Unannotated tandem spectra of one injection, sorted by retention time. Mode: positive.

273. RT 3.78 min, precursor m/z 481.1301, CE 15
m/z 305.0985: 100; 306.1061: 9; 307.1154: 7; 305.0490: 7; 289.0517: 5; 287.0559: 5; 306.0974: 5; 287.0872: 4; 191.9897: 4.

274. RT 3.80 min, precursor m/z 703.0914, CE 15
m/z 159.0920: 100; 699.0114: 92; 120.0816: 87; 675.4862: 78; 689.3447: 76; 648.3014: 72; 136.0784: 71; 534.9109: 70; 697.6882: 68; 703.0837: 64; 680.6710: 63; 672.3036: 60; 687.6946: 60; 699.1055: 60; 697.4976: 59; 299.1061: 55; 606.3571: 50; 674.6766: 50; 688.9412: 50; 236.0700: 47; 662.4628: 44; 379.1074: 43; 680.8082: 43; 575.6158: 40; 679.2503: 40; 694.0797: 40; 257.9850: 39; 258.1082: 39; 647.0447: 39; 257.0803: 38; 130.0646: 38; 295.0903: 38; 148.9510: 37; 694.2762: 37; 701.3356: 37; 307.1521: 36.

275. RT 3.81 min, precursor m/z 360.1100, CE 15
m/z 155.0891: 100; 273.0395: 44; 192.9936: 38; 286.7909: 37; 200.0432: 37; 121.1035: 34; 202.0290: 32; 220.0501: 31; 220.1322: 29; 291.0587: 27; 128.0628: 26; 145.0996: 26; 151.0443: 26; 256.0718: 24; 200.0379: 23; 148.0483: 23; 301.0765: 23; 273.0473: 21; 233.1169: 21; 174.9682: 20; 225.1668: 20; 180.1039: 20; 265.7835: 19; 288.3296: 19; 241.9981: 18; 187.0857: 18; 247.0432: 18; 289.0738: 18; 331.0736: 18; 120.9742: 17; 172.0425: 17; 312.0574: 17; 110.9726: 16; 349.0102: 15; 153.0061: 15; 173.1350: 15.

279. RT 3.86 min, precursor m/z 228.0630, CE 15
m/z 128.0631: 100; 131.0511: 44; 153.0721: 41; 167.0361: 40; 143.0690: 38; 168.0461: 37; 201.0337: 37; 132.9030: 34; 200.0402: 33; 161.1349: 32; 165.0671: 31; 150.9138: 31; 157.9822: 30; 170.0260: 28; 174.9312: 28; 175.0757: 28; 219.8958: 28; 119.0880: 24; 189.1030: 24; 147.0442: 22; 166.9312: 22; 185.1687: 22; 186.1129: 22; 187.0095: 22; 146.0195: 21; 163.1120: 21; 214.0674: 21; 188.0106: 21; 143.0831: 20; 157.0660: 20; 187.0021: 19; 148.9897: 19; 132.0449: 17; 161.9183: 17; 173.8917: 17; 174.0610: 17.

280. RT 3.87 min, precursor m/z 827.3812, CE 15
m/z 827.3851: 100; 773.6932: 59; 734.3398: 34; 801.3101: 24; 660.7976: 24; 638.7836: 19; 743.8314: 19; 797.8138: 18; 803.3514: 16; 588.2969: 16; 573.2921: 15; 601.7704: 13; 721.3431: 13; 795.5233: 13; 694.3107: 13; 709.2816: 12; 144.0611: 11; 624.2912: 11; 132.0836: 11; 684.2437: 11; 429.1637: 11; 500.6966: 11; 662.8408: 11; 412.2240: 10; 710.9982: 10; 825.4269: 10; 187.1073: 10; 230.1570: 10; 364.9510: 10; 700.1323: 10; 159.0906: 10; 594.9684: 9; 495.7649: 9; 706.8915: 9; 760.8745: 9; 483.1346: 8.

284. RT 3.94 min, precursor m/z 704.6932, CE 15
m/z 651.2712: 100; 642.2415: 93; 695.4991: 91; 699.6528: 90; 616.8025: 69; 536.5398: 64; 694.3375: 63; 650.9886: 58; 653.2921: 56; 621.7897: 54; 636.2936: 54; 638.5854: 52; 599.7458: 51; 657.0021: 50; 320.1442: 45; 121.0784: 43; 417.8466: 43; 130.0650: 39; 303.1372: 37; 387.1509: 35; 421.2168: 35; 486.2069: 35; 344.1417: 34; 577.2155: 34; 592.1505: 33; 309.1214: 32; 339.1315: 32; 592.2674: 32; 238.1143: 31; 600.6210: 31; 607.8445: 31; 318.1587: 30; 120.0807: 29; 564.2473: 29; 419.8923: 28; 489.3081: 28.

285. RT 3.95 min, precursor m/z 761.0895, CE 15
m/z 751.8047: 100; 673.0487: 81; 491.0295: 70; 170.0342: 69; 755.5782: 66; 743.2706: 63; 267.0920: 58; 681.9659: 55; 630.5569: 53; 504.7553: 51; 553.7164: 49; 589.7528: 49; 653.8395: 49; 226.1207: 46; 649.0406: 46; 679.4699: 45; 618.2631: 43; 753.3043: 41; 675.2786: 40; 108.0840: 39; 758.3597: 39; 468.0312: 38; 355.1453: 36; 385.6847: 36; 551.2509: 36; 200.0991: 35; 327.1284: 35; 381.1103: 35; 586.1924: 35; 658.3797: 35; 566.3315: 34; 647.3006: 34; 648.8778: 34; 259.0890: 33; 352.9492: 33; 437.4122: 33.

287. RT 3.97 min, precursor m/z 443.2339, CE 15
m/z 443.2351: 100; 392.1566: 8; 203.1057: 6; 153.0541: 6; 376.0705: 6; 340.0841: 6; 231.1035: 6; 356.1738: 5; 398.1918: 5; 416.9438: 5; 203.1118: 5; 239.1710: 5; 240.1201: 5; 193.0455: 5; 309.9852: 5; 365.9011: 5; 282.3010: 5; 207.1010: 5; 289.1208: 5; 144.1639: 4; 221.1146: 4; 424.8624: 4; 433.1766: 4; 143.0847: 4; 434.4609: 4; 197.0993: 4; 241.0241: 4; 276.0232: 4; 323.1528: 4; 287.9698: 4; 377.2461: 4; 207.0466: 4; 230.8555: 4; 359.1708: 4; 142.9630: 4; 263.1324: 4.

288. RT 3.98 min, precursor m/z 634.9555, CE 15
m/z 625.5942: 100; 227.1107: 80; 129.1030: 76; 303.0532: 75; 631.7645: 73; 120.0837: 71; 337.1899: 71; 616.9362: 69; 320.1454: 67; 358.6610: 64; 232.0958: 61; 600.0850: 61; 625.7475: 61; 634.9500: 61; 601.3403: 58; 441.0336: 56; 590.9056: 56; 415.0087: 54; 309.0805: 51; 101.0708: 49; 356.8572: 49; 337.1634: 48; 553.7886: 48; 619.9532: 48; 313.1462: 47; 166.0623: 46; 242.1105: 46; 487.4313: 46; 332.2132: 45; 129.0683: 44; 175.1172: 44; 301.1734: 44; 357.1790: 44; 128.0555: 43; 150.1277: 43; 259.0318: 43.

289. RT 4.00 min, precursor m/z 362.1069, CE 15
m/z 258.0958: 100; 117.0017: 97; 213.1009: 95; 256.1165: 94; 227.1151: 88; 274.0424: 85; 145.0979: 83; 274.1299: 75; 273.1297: 74; 287.1923: 73; 236.9861: 64; 259.0966: 61; 273.1223: 54; 198.1431: 51; 255.3169: 50; 302.7917: 50; 325.1808: 50; 130.0659: 48; 169.0108: 47; 177.0246: 47; 285.1517: 47; 132.0650: 46; 156.9928: 46; 157.9851: 46; 201.0952: 46; 226.1047: 46; 219.9207: 44; 357.1296: 44; 199.0832: 44; 185.0568: 43; 216.0007: 43; 362.1077: 43; 274.0345: 42; 167.0729: 41; 346.7619: 41; 170.0790: 40.

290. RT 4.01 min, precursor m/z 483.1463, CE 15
m/z 368.8642: 100; 307.0650: 91; 373.1902: 79; 294.1668: 75; 483.1484: 74; 127.0894: 68; 223.9750: 65; 179.0851: 64; 293.1010: 62; 137.0209: 60; 220.0258: 60; 316.1661: 60; 311.1218: 55; 307.1399: 53; 465.1847: 52; 274.1251: 51; 404.0529: 49; 427.2079: 49; 160.9934: 48; 267.0319: 48; 309.1599: 48; 242.1485: 47; 234.0609: 45; 353.1402: 45; 373.1245: 45; 407.4330: 45; 133.1018: 44; 151.9954: 44; 177.1612: 42; 324.1269: 42; 425.1462: 42; 227.0623: 40; 285.7792: 40; 127.0757: 39; 240.0082: 39; 352.0753: 39.

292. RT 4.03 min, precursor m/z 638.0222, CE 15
m/z 543.3218: 100; 214.0821: 79; 285.1559: 67; 544.3247: 58; 145.0607: 53; 141.1035: 50; 613.3686: 48; 159.1117: 48; 486.2998: 34; 614.3715: 32; 175.1181: 32; 158.0924: 30; 313.1495: 30; 155.0822: 27; 613.8736: 26; 232.0942: 26; 112.0864: 25; 632.3666: 23; 186.0872: 22; 268.1297: 21; 259.1383: 20; 227.1129: 20; 133.0620: 20; 571.8683: 19; 584.3267: 18; 355.1661: 18; 331.1621: 18; 632.6908: 17; 198.1254: 16; 569.8567: 16; 117.0667: 16; 600.3114: 16; 632.0108: 16; 183.1492: 15; 114.0919: 15; 519.2300: 15.

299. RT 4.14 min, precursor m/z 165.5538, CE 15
m/z 153.0574: 100; 126.0469: 52; 152.0498: 30; 127.0410: 19; 154.0616: 14; 125.0388: 13; 139.0555: 5; 127.0484: 4; 115.0548: 3; 151.0449: 3; 161.0149: 3.

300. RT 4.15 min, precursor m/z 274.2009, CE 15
m/z 209.0470: 100; 244.0156: 25; 153.0565: 18; 226.0514: 14; 210.0499: 13; 170.0606: 9; 180.0435: 8; 204.0204: 8; 198.0564: 6; 179.0121: 6; 246.0129: 6; 181.0518: 5; 216.0196: 5; 127.0415: 4; 205.0294: 4; 245.0202: 4; 126.0447: 3; 126.0488: 3; 261.0197: 3; 154.0595: 3; 232.0167: 3.

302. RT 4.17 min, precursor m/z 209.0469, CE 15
m/z 209.0475: 100; 153.0570: 65; 126.0468: 39; 127.0421: 20; 180.0432: 20; 152.0499: 16; 181.0521: 16; 154.0606: 6; 125.0386: 4; 127.0506: 3; 100.0325: 3; 128.0452: 2; 182.0357: 2.

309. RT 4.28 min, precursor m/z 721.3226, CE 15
m/z 721.3271: 100; 718.7116: 68; 120.0793: 66; 693.3062: 62; 588.7112: 59; 717.3163: 56; 655.7908: 50; 658.3013: 45; 294.1003: 44; 190.0009: 42; 618.1599: 42; 707.5559: 42; 577.7732: 41; 124.8720: 40; 143.0538: 37; 448.7723: 37; 617.6394: 37; 703.1924: 37; 626.4800: 36; 654.9283: 36; 667.0438: 36; 713.3155: 35; 641.0495: 34; 695.3309: 34; 190.0961: 33; 111.0534: 33; 714.3257: 33; 642.2726: 32; 642.7267: 32; 657.7888: 32; 401.1830: 31; 634.1893: 30; 401.9788: 29; 495.9980: 29; 597.3643: 29; 129.1058: 29.

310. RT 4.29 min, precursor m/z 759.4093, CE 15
m/z 391.1339: 100; 392.1341: 13; 365.7144: 11; 564.2521: 10; 563.3079: 9; 311.1349: 8; 315.1284: 8; 369.1435: 8; 504.1288: 8; 615.5112: 8; 740.2153: 8; 107.0878: 8; 358.2616: 7; 414.0805: 7; 242.1171: 7; 585.2520: 7; 260.2861: 6; 643.0095: 6; 409.2239: 6; 563.3182: 6; 263.0931: 6; 556.7816: 6; 555.7302: 6; 582.5363: 6; 129.1031: 5; 179.0255: 5; 197.1637: 5; 584.2521: 5; 512.6550: 5; 152.9817: 5; 229.1575: 5; 233.1675: 5; 269.1237: 5; 417.7566: 5; 582.3470: 5; 635.3318: 5.

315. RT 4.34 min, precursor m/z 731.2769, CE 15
m/z 281.0925: 100; 385.1152: 83; 280.0858: 64; 281.0975: 63; 280.0952: 57; 156.9795: 51; 555.2323: 50; 239.0789: 43; 127.9932: 42; 282.0930: 42; 184.9842: 39; 463.1048: 38; 206.0823: 37; 183.9783: 34; 723.0228: 32; 252.0880: 31; 183.9836: 31; 385.1389: 29; 443.0940: 28; 315.0557: 28; 223.0814: 27; 236.1008: 26; 155.9887: 26; 419.1156: 25; 112.0405: 24; 388.6650: 23; 206.0978: 23; 224.0247: 23; 380.0888: 22; 109.9838: 22; 127.0866: 22; 240.0838: 22; 412.2369: 22; 570.3009: 22; 286.0790: 21; 529.2908: 21.

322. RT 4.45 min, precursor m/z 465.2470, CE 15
m/z 465.2466: 100; 291.1572: 8; 117.0695: 4; 377.9705: 4; 373.6812: 3; 181.0435: 3; 401.7867: 3; 421.1016: 3; 159.0439: 3; 253.1150: 3; 293.9220: 3; 103.0540: 2; 274.3000: 2; 157.1483: 2; 241.0778: 2; 308.1615: 2; 231.1082: 2; 249.8602: 2; 320.2863: 2; 245.0233: 2; 453.4863: 2; 425.9398: 2; 107.0864: 2; 155.0884: 2; 242.2716: 2; 346.7520: 2; 193.0668: 2; 241.0638: 2; 370.1366: 2; 161.0295: 2; 259.1148: 2; 261.0438: 2; 350.0959: 2; 424.1925: 2; 180.0212: 2; 185.1307: 2.

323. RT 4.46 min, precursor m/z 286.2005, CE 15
m/z 286.2021: 100; 209.8704: 42; 246.9921: 38; 156.0716: 35; 147.0576: 30; 166.9330: 28; 233.1124: 28; 184.0669: 27; 185.0027: 24; 187.0034: 20; 212.8669: 20; 123.0420: 20; 196.2048: 20; 115.0414: 20; 231.0681: 19; 133.0641: 19; 143.0878: 18; 182.1507: 18; 227.8896: 18; 192.8698: 18; 153.0737: 17; 144.1008: 16; 194.8749: 16; 269.1076: 16; 227.1240: 16; 161.0008: 16; 185.0664: 16; 160.9757: 15; 212.8732: 15; 169.0904: 15; 207.0553: 15; 209.0861: 15; 210.9759: 15; 237.0938: 14; 137.0388: 14; 228.1452: 14.

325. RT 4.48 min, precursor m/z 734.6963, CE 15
m/z 730.3637: 100; 728.6494: 94; 682.4790: 84; 688.3347: 69; 684.0381: 65; 727.9874: 64; 129.0986: 62; 135.0708: 61; 126.0930: 59; 571.2569: 58; 554.5505: 57; 729.2162: 55; 231.0715: 51; 132.0791: 49; 562.2625: 49; 705.9825: 48; 483.2444: 47; 484.1636: 47; 727.9716: 46; 706.2587: 46; 399.9033: 45; 417.1375: 45; 513.2690: 45; 245.1022: 42; 562.6367: 42; 250.0296: 41; 560.2626: 41; 727.6056: 40; 235.1192: 39; 661.3612: 39; 192.0266: 37; 252.1110: 37; 431.1280: 37; 199.1087: 35; 354.6553: 35; 512.2496: 35.

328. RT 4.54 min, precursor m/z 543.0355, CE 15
m/z 293.9863: 100; 355.9700: 93; 248.0001: 82; 295.9866: 61; 249.9992: 54; 357.9686: 52; 246.9907: 22; 356.9751: 20; 248.9905: 20; 249.0061: 14; 246.9981: 13; 327.9735: 12; 310.9906: 11; 240.9603: 11; 294.9904: 11; 178.0323: 9; 328.9756: 9; 329.9709: 9; 239.9594: 8; 193.9524: 8; 312.9881: 6; 309.9852: 5; 157.0761: 5; 358.9772: 5; 283.0610: 5; 335.1185: 4; 296.0442: 4; 332.8418: 3; 181.9652: 3; 127.0871: 3; 356.2734: 3.

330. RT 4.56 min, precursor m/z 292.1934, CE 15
m/z 105.0697: 100; 166.0791: 77; 197.0836: 73; 147.0818: 69; 195.0702: 69; 154.0790: 67; 213.8725: 64; 142.0726: 62; 121.9826: 58; 131.0851: 57; 222.8765: 53; 238.0874: 51; 144.9822: 49; 194.9064: 48; 229.1271: 48; 199.0399: 47; 267.0872: 47; 138.0206: 45; 159.0817: 45; 169.0528: 45; 173.1320: 45; 209.0101: 44; 246.9884: 44; 277.1140: 42; 143.0492: 41; 176.0051: 41; 178.0779: 40; 243.0534: 40; 201.0060: 38; 207.1408: 38; 135.0786: 37; 137.9748: 34; 131.0902: 34; 157.1012: 33; 169.1015: 33; 201.0850: 33.

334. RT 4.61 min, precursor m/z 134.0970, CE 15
m/z 119.0764: 100; 134.0987: 100; 107.0854: 74.

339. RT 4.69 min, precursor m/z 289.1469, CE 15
m/z 209.0495: 100; 166.0917: 68; 145.1041: 60; 210.0257: 56; 261.0694: 53; 133.0629: 51; 200.0677: 49; 118.9805: 48; 245.1169: 48; 216.0135: 47; 121.0657: 45; 129.0717: 44; 203.9944: 44; 239.0221: 44; 203.0562: 37; 270.1770: 37; 116.9497: 37; 165.0217: 36; 168.0816: 32; 128.0624: 31; 230.0393: 31; 239.1436: 31; 147.0586: 29; 248.9922: 29; 202.0535: 28; 134.9743: 28; 188.9994: 27; 219.0467: 27; 235.9984: 27; 213.0837: 26; 188.0887: 26; 111.9834: 26; 131.0733: 25; 135.9844: 25; 172.0733: 25; 180.0618: 25.

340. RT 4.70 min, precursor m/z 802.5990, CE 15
m/z 635.3188: 100; 472.2390: 91; 584.9628: 75; 502.1300: 68; 210.1230: 66; 753.3665: 66; 385.1874: 64; 389.9794: 64; 137.1054: 62; 360.1839: 62; 603.9517: 62; 745.4205: 61; 154.1626: 61; 780.9201: 57; 197.1658: 55; 627.8594: 55; 767.2105: 55; 781.1366: 55; 181.0019: 54; 195.1220: 54; 309.0828: 52; 355.2030: 52; 551.8134: 52; 714.3726: 52; 168.0844: 50; 396.2681: 50; 409.9096: 50; 435.1726: 50; 474.6839: 50; 504.2185: 50; 132.0877: 48; 550.3068: 48; 685.9624: 48; 489.9903: 46; 785.9797: 46; 262.1391: 45.

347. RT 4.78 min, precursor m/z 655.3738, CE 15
m/z 129.1028: 100; 215.1405: 85; 109.0620: 48; 474.9232: 46; 508.9480: 44; 386.1559: 43; 229.1474: 42; 581.1667: 40; 439.8722: 38; 400.4380: 37; 544.2977: 37; 328.1415: 36; 515.5320: 35; 551.2635: 35; 147.9897: 34; 655.3671: 34; 131.9554: 32; 639.1085: 31; 174.1812: 30; 195.1460: 29; 385.0088: 29; 399.8268: 29; 484.9500: 29; 488.1945: 29; 538.2943: 29; 264.1300: 28; 327.3679: 28; 328.6605: 28; 505.3894: 28; 583.9835: 28; 603.5662: 28; 243.1348: 27; 416.2162: 27; 163.1501: 26; 512.9429: 26; 593.1870: 26.

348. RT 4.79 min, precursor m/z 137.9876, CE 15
m/z 100.9593: 100; 121.3174: 57; 121.0888: 45; 104.1487: 44; 116.1641: 35; 128.7507: 33.

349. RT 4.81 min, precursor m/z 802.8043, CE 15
m/z 121.0854: 100; 795.4063: 57; 738.6263: 57; 799.5863: 54; 802.8151: 54; 786.1469: 53; 480.7187: 52; 797.1909: 51; 395.0943: 37; 624.6757: 37; 428.6891: 37; 759.6295: 36; 640.6357: 35; 435.1549: 34; 723.9306: 34; 237.0801: 31; 764.6837: 31; 405.3851: 30; 573.2767: 30; 644.3085: 29; 503.0363: 28; 184.0731: 27; 766.2000: 27; 670.3358: 26; 136.0621: 25; 246.1151: 25; 313.9075: 25; 485.1787: 25; 798.6479: 25; 311.1681: 24; 625.1593: 24; 346.1405: 23; 571.8198: 23; 742.3820: 23; 634.2501: 23; 657.2754: 23.

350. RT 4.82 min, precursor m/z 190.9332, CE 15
m/z 132.9052: 100; 151.0846: 85; 135.0562: 74; 147.0814: 67; 151.0550: 67; 138.0667: 65; 131.0873: 60; 145.0610: 48; 149.1353: 46; 107.0499: 41; 113.9669: 41; 115.0560: 39; 133.0640: 35; 144.0406: 33; 130.9085: 30.

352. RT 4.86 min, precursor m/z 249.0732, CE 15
m/z 149.9066: 100; 132.9035: 87; 167.9180: 51; 190.9332: 35; 133.9108: 19; 150.9141: 16; 107.0479: 12; 129.0677: 10; 143.0866: 10; 148.1228: 9; 229.9713: 9; 143.9558: 8; 178.9088: 8; 135.9078: 8; 140.9119: 8; 159.1272: 7; 203.1090: 7; 172.9204: 7; 213.1697: 6; 151.8973: 6; 132.9693: 6; 147.0954: 6; 132.1756: 6; 135.0302: 5; 228.2874: 5; 179.0374: 5; 115.0568: 5; 150.9057: 5; 236.8867: 5; 167.0025: 5; 242.7384: 5; 185.8497: 4; 198.1498: 4; 137.0620: 4; 128.0668: 4; 148.9916: 4.

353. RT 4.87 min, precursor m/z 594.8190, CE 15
m/z 166.0516: 100; 515.2550: 95; 493.2404: 86; 120.0440: 83; 129.1045: 75; 141.0693: 75; 500.7619: 68; 447.2353: 60; 423.2383: 57; 567.9463: 55; 532.2825: 53; 285.1583: 51; 466.7421: 51; 339.1635: 48; 422.7385: 48; 200.1002: 46; 404.1919: 45; 320.0466: 45; 377.1640: 45; 518.2707: 45; 294.8165: 44; 374.1492: 44; 266.0439: 42; 399.3763: 42; 428.7290: 42; 135.1128: 41; 476.1221: 41; 183.0810: 41; 266.1226: 40; 463.2630: 40; 513.3188: 40; 404.2034: 39; 583.1948: 39; 519.6816: 38; 441.2383: 37; 564.2731: 36.

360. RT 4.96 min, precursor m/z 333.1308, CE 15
m/z 232.0960: 100; 107.0848: 67; 217.8452: 65; 156.0921: 54; 272.1206: 52; 185.0956: 48; 130.0669: 45; 259.1650: 44; 193.0153: 39; 208.0426: 38; 141.9545: 34; 280.8383: 33; 290.2824: 32; 244.0870: 30; 130.0615: 29; 260.2649: 29; 270.1082: 29; 279.1365: 29; 143.0467: 28; 153.0221: 28; 178.0074: 26; 316.0885: 26; 182.8651: 26; 315.1502: 25; 134.9059: 24; 233.8406: 24; 176.0258: 23; 181.0502: 23; 222.8572: 23; 162.1326: 22; 133.9814: 22; 153.0596: 22; 215.9545: 22; 226.1324: 22; 268.0797: 22; 260.2130: 20.

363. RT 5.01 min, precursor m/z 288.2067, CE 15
m/z 144.1018: 100; 145.1071: 93; 288.2089: 56; 245.1121: 47; 228.1281: 38; 105.0692: 36; 119.0833: 36; 129.0778: 33; 107.0554: 33; 116.0638: 32; 228.1341: 29; 151.1218: 27; 168.0298: 27; 129.0658: 27; 209.8697: 24; 218.0466: 24; 125.0993: 22; 191.8631: 21; 132.9054: 21; 227.0869: 21; 204.9263: 19; 207.0103: 19; 212.8733: 19; 244.1083: 18; 132.0123: 18; 169.0993: 18; 283.0843: 17; 135.0605: 16; 158.0675: 16; 204.9949: 16; 225.1067: 15; 131.0869: 15; 141.0669: 15; 168.0406: 15; 106.0713: 14; 122.0334: 14.

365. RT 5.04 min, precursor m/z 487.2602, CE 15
m/z 487.2624: 100; 293.0273: 16; 249.0600: 12; 294.1442: 12; 435.1849: 11; 325.1232: 11; 338.9102: 10; 431.9746: 10; 280.0411: 10; 136.9724: 9; 151.1118: 9; 336.1749: 9; 309.1291: 9; 169.0628: 8; 242.9546: 8; 330.1024: 8; 315.0744: 8; 223.0658: 8; 181.9376: 7; 312.1220: 7; 236.1187: 7; 315.2063: 7; 369.7938: 7; 219.0358: 7; 264.0443: 7; 295.8376: 7; 144.1021: 7; 314.1083: 6; 349.1020: 6; 413.1738: 6; 245.1125: 6; 279.0283: 6; 213.0528: 6; 270.1233: 6; 347.7749: 6; 159.0497: 5.

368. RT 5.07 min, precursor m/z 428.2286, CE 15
m/z 428.2281: 100; 255.1556: 29; 255.1504: 14; 400.7357: 13; 277.8358: 12; 314.0062: 11; 375.1344: 11; 163.0096: 11; 314.0781: 11; 187.0021: 10; 383.9949: 10; 337.3037: 9; 151.1947: 9; 184.9641: 9; 297.9649: 9; 124.0090: 8; 264.7985: 8; 159.9996: 8; 161.9767: 8; 133.1035: 8; 410.8310: 8; 286.1510: 7; 296.0594: 7; 423.1119: 7; 158.9742: 7; 170.0628: 7; 228.9403: 7; 337.1500: 7; 136.0399: 6; 251.0712: 6; 341.0869: 6; 136.0631: 6; 408.3072: 6; 183.0038: 6; 188.0258: 6; 234.0846: 6.

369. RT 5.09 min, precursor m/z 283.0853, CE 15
m/z 144.1024: 100; 227.1264: 40; 125.0971: 16; 228.1314: 7; 209.8749: 7; 147.0792: 7; 113.9440: 6; 145.1064: 5; 115.0569: 5; 272.0906: 5; 162.1157: 5; 221.1342: 5; 130.0103: 4; 166.0830: 4; 136.0750: 4; 106.0645: 4; 151.0044: 4; 160.9648: 4; 244.0887: 4; 222.1268: 4; 226.9999: 3; 129.0781: 3; 215.9935: 3.

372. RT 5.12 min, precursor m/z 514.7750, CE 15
m/z 110.0735: 100; 252.1103: 90; 388.9329: 69; 480.2163: 69; 481.9003: 69; 414.7217: 68; 195.0898: 63; 273.1552: 63; 120.0824: 61; 252.1488: 56; 510.9476: 55; 399.1254: 52; 456.1830: 52; 188.0827: 50; 240.1354: 50; 130.0659: 50; 215.1382: 49; 223.1536: 49; 166.0802: 48; 231.0067: 47; 242.7929: 47; 154.0959: 45; 413.2075: 43; 110.0701: 43; 107.8928: 42; 249.1253: 40; 338.0971: 40; 450.1396: 40; 453.1584: 40; 484.2347: 40; 488.6795: 39; 338.2023: 38; 432.7290: 38; 331.3006: 37; 104.0535: 36; 170.9821: 36.

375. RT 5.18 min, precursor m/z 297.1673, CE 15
m/z 212.9180: 100; 243.0847: 98; 138.9850: 79; 149.9184: 67; 211.8939: 67; 259.0641: 63; 132.9078: 62; 149.9024: 62; 207.8791: 62; 144.0784: 60; 173.1328: 60; 169.0976: 58; 175.1257: 58; 195.0325: 56; 239.0935: 56; 253.0733: 56; 144.9086: 54; 167.0024: 54; 184.0000: 54; 225.0909: 54; 195.0117: 52; 293.8103: 52; 134.9870: 50; 180.0888: 50; 214.0231: 50; 154.0785: 48; 216.9562: 46; 225.1630: 46; 167.9927: 44; 140.9139: 44; 148.9234: 42; 145.1021: 40; 195.0679: 40; 218.9684: 40; 168.0944: 40; 131.0154: 38.

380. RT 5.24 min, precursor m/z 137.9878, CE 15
m/z 138.0138: 100.

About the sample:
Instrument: Waters SYNAPT G2-S
